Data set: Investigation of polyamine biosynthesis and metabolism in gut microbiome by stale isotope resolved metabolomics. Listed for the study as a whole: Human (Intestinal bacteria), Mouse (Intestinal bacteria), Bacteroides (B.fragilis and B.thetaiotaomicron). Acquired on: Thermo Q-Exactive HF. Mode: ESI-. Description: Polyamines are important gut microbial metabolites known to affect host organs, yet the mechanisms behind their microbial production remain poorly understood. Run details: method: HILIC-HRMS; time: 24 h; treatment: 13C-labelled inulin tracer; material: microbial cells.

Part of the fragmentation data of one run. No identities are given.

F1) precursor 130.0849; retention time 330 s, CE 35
Mz 130.085 | y 100

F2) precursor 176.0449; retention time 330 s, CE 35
Mz 60.034 | y 37
Mz 61.018 | y 14
Mz 71.012 | y 6
Mz 88.038 | y 100
Mz 89.041 | y 5
Mz 90.045 | y 5
Mz 96.991 | y 4
Mz 114.017 | y 15
Mz 114.045 | y 6
Mz 115.001 | y 16
Mz 132.055 | y 24
Mz 145.059 | y 5
Mz 158.034 | y 6
Mz 176.045 | y 22

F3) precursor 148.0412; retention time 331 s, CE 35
Mz 77.956 | y 14
Mz 100.038 | y 31
Mz 103.057 | y 20
Mz 107.882 | y 14
Mz 118.984 | y 14
Mz 148.041 | y 100

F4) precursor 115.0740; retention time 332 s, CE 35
Mz 59.983 | y 8
Mz 70.028 | y 4
Mz 71.012 | y 19
Mz 71.048 | y 1
Mz 72.043 | y 24
Mz 83.012 | y 25
Mz 89.895 | y 1
Mz 98.022 | y 34
Mz 99.006 | y 2
Mz 107.109 | y 1
Mz 110.928 | y 1
Mz 115.074 | y 100

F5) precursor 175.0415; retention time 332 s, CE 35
Mz 58.028 | y 5
Mz 59.012 | y 3
Mz 60.034 | y 28
Mz 61.018 | y 13
Mz 71.012 | y 7
Mz 88.038 | y 100
Mz 96.991 | y 4
Mz 114.017 | y 17
Mz 114.045 | y 5
Mz 115.001 | y 14
Mz 130.049 | y 3
Mz 132.055 | y 22
Mz 145.059 | y 10
Mz 158.034 | y 5

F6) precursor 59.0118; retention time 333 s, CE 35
Mz 57.974 | y 1
Mz 59.012 | y 100

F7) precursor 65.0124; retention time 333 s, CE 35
Mz 63.991 | y 1
Mz 64.005 | y 1
Mz 65.012 | y 100

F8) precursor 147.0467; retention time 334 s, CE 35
Mz 100.038 | y 12
Mz 102.054 | y 100
Mz 103.057 | y 16
Mz 104.061 | y 3
Mz 128.033 | y 45
Mz 129.018 | y 2
Mz 129.036 | y 8
Mz 130.040 | y 2
Mz 147.047 | y 4

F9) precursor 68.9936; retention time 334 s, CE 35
Mz 68.012 | y 1
Mz 68.994 | y 100

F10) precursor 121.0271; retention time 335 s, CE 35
Mz 93.032 | y 100
Mz 94.036 | y 6
Mz 121.027 | y 41

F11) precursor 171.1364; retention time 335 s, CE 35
Mz 78.957 | y 36
Mz 96.958 | y 3
Mz 96.967 | y 3
Mz 99.054 | y 5
Mz 114.054 | y 9
Mz 127.049 | y 8
Mz 127.074 | y 8
Mz 127.085 | y 1
Mz 128.033 | y 5
Mz 130.085 | y 1
Mz 143.043 | y 1
Mz 171.137 | y 100

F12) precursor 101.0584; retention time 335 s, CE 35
Mz 56.994 | y 11
Mz 60.991 | y 4
Mz 101.058 | y 100
